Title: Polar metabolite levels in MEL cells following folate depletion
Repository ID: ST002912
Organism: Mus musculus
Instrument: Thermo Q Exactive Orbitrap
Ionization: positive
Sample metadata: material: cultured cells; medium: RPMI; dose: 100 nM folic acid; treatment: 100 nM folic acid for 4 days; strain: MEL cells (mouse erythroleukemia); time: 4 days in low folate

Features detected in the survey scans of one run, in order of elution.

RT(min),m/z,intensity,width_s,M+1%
9.32,298.039,5.4e5,10,-
9.32,147.067,4.8e5,18,-
9.32,110.027,4.0e5,14,-
9.32,560.078,3.6e5,14,-
9.32,256.013,3.1e5,8,-
9.32,374.130,2.7e5,13,7
9.32,293.145,2.5e5,9,-
9.32,333.564,2.3e5,11,-
9.32,265.139,2.0e5,7,-
9.32,420.332,1.3e5,18,-
9.32,462.181,1.2e5,18,9
9.32,382.115,1.2e5,7,-
9.32,415.042,1.2e5,11,-
9.32,258.046,1.1e5,7,-
9.32,346.080,1.1e5,7,-
9.32,455.117,1.0e5,7,-
9.32,304.161,1.0e5,11,-
9.32,438.378,1.0e5,18,-
9.32,526.431,9.5e4,7,-
9.32,400.243,9.3e4,7,-
9.32,324.217,9.3e4,7,-
9.32,327.008,9.1e4,16,-
9.32,397.022,9.0e4,5,-
9.32,256.175,8.8e4,7,-
9.32,386.175,7.3e4,7,-
9.32,314.053,6.7e4,7,-
9.32,315.127,6.3e4,7,-
9.32,315.115,6.2e4,7,-
9.34,442.127,3.9e5,9,6
9.34,345.078,2.4e5,9,-
9.34,283.059,1.1e5,14,-
9.36,147.088,5.5e5,14,-
9.36,147.134,4.3e5,16,-
9.36,171.076,3.9e5,18,-
9.36,431.562,3.7e5,11,27
9.36,283.067,3.6e5,14,4
9.36,848.131,3.3e5,11,-
9.36,130.089,3.1e5,14,-
9.36,147.090,3.0e5,14,-
9.36,221.003,2.8e5,11,-
